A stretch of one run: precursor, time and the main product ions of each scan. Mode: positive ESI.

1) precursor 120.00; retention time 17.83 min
67.0543	100
91.0593	80
65.0387	61
59.0493	58
55.0545	49
100.0790	43
79.0590	42
95.0534	41
81.0772	37
53.0389	32
58.0653	32
105.0459	31
50.0154	26
69.0699	23
59.0732	22
51.0233	22
58.0290	21
118.0862	21
103.0565	20
98.9875	18
93.0741	18
62.9292	17
60.0446	16
53.0025	16
105.0710	13
69.0336	11
109.1011	10
95.0897	9

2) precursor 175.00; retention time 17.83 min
149.0233	100
65.0387	81
67.0543	81
163.0388	67
91.0593	55
121.0284	54
109.1011	48
138.9926	46
63.0231	44
55.0545	42
93.0741	39
95.0534	38
81.0772	38
83.0930	36
135.0439	36
62.9292	36
79.0590	32
121.0395	31
51.0233	29
95.0898	29
105.0710	28
53.0389	28
119.0855	27
133.0283	26
107.0867	25
105.0459	25
140.9908	21
69.0699	19

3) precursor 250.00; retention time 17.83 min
228.2320	100
88.0816	36
57.0701	25
109.1011	21
102.0936	20
229.2355	15
67.0543	13
71.0855	12
91.0593	11
95.0898	10
55.0545	9
149.0233	9
81.0772	8
74.0600	8
69.0699	8
116.1069	6
79.0590	6
154.1226	6
83.0930	6
121.0647	6
93.0741	6
65.0387	5
119.0855	5
85.1079	4
71.0491	4

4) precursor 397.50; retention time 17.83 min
59.0606	100
89.0657	63
165.0910	54
271.1537	52
71.0855	51
133.0858	50
57.0701	46
121.0648	36
227.1277	34
91.0594	33
109.1012	30
85.1079	27
315.1799	25
67.0543	23
69.0699	21
114.0913	21
55.0545	20
375.2504	17
77.0409	17
79.0590	16
81.0772	16
155.1066	15
307.2240	15
177.1121	14
95.0898	14
183.1016	13
93.0741	13
209.1172	13

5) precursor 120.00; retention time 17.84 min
67.0543	100
91.0594	77
59.0494	71
65.0387	65
55.0545	48
95.0534	42
79.0590	40
100.0790	36
50.0155	35
81.0772	34
53.0389	32
105.0459	31
51.0233	27
58.0654	24
69.0699	23
93.0741	20
58.0290	19
59.0732	19
103.0565	17
60.0446	17
105.0710	16
118.0861	16
53.0025	16
62.9292	14
98.9875	14
77.0408	11
95.0897	9
55.0181	9

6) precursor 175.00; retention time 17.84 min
149.0233	100
67.0543	84
65.0387	77
163.0388	65
91.0593	58
121.0284	55
138.9926	51
55.0545	44
109.1011	43
62.9292	42
81.0772	41
63.0230	40
93.0741	40
95.0534	38
135.0439	36
83.0930	34
121.0395	34
79.0590	31
95.0898	29
105.0710	28
53.0389	28
51.0232	28
105.0459	27
119.0855	26
133.0283	25
107.0867	24
140.9908	24
69.0699	21

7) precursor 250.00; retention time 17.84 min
228.2320	100
88.0816	36
57.0701	22
102.0936	20
229.2355	15
109.1011	15
71.0855	11
67.0543	10
91.0593	9
74.0600	9
55.0545	8
95.0898	7
69.0699	7
116.1069	7
81.0772	6
149.0233	6
154.1225	5
93.0741	5
79.0590	5
83.0930	5
65.0387	5
121.0647	4

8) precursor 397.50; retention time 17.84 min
59.0606	100
89.0657	77
271.1537	70
165.0910	66
71.0855	63
133.0858	62
57.0701	57
121.0648	48
227.1276	42
91.0594	40
315.1799	36
85.1079	34
109.1012	28
67.0543	24
77.0409	23
55.0545	22
114.0913	22
79.0590	20
375.2504	20
69.0699	18
93.0741	18
209.1172	18
177.1121	17
95.0534	15
81.0772	14
155.1066	14
183.1016	14
95.0898	14

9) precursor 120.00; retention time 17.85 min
67.0543	100
91.0594	82
59.0494	72
65.0387	68
55.0545	53
95.0534	47
100.0791	47
79.0590	43
81.0772	39
53.0389	38
105.0459	38
50.0155	36
51.0233	29
58.0654	26
69.0699	24
93.0741	22
58.0290	19
103.0566	19
53.0025	18
98.9875	18
59.0732	18
60.0446	17
62.9292	15
105.0711	15
118.0862	14
77.0409	12
55.0181	11
94.0455	10

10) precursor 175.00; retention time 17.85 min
149.0233	100
65.0387	81
67.0543	78
163.0388	65
91.0594	59
121.0284	56
138.9926	45
63.0231	42
55.0545	41
62.9292	40
93.0741	40
95.0534	40
81.0772	39
135.0439	39
109.1012	38
83.0930	34
121.0395	33
95.0898	32
79.0590	29
51.0233	29
53.0389	28
105.0459	27
105.0710	26
133.0283	26
107.0867	26
119.0855	23
140.9908	20
69.0699	19

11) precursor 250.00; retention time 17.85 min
228.2320	100
88.0816	37
57.0701	23
102.0936	21
229.2355	16
109.1011	14
67.0543	11
71.0855	10
91.0594	10
74.0600	9
55.0545	8
95.0898	7
69.0699	7
116.1069	7
81.0772	7
149.0233	7
121.0648	6
65.0387	5
83.0930	5
79.0590	5
93.0740	5
85.1079	4

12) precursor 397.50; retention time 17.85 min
59.0606	100
271.1537	90
89.0657	87
165.0910	79
133.0858	76
71.0855	69
57.0701	60
121.0648	54
315.1799	53
227.1276	48
91.0594	43
85.1079	39
77.0409	26
209.1171	26
375.2503	25
109.1012	24
177.1121	21
55.0545	21
93.0741	20
67.0543	20
114.0913	20
79.0590	17
69.0699	17
95.0534	16
183.1015	15
81.0772	15
291.2317	14
272.1570	13

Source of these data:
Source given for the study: Air samples (PM2.5)
Instrument: Q Exactive HF-X
Extract: water (water-soluble organic compounds)
Material: PM2.5 air particulate
Dataset: MCOH LC-Orbitrap HRMS ESI+ WSOC Dataset
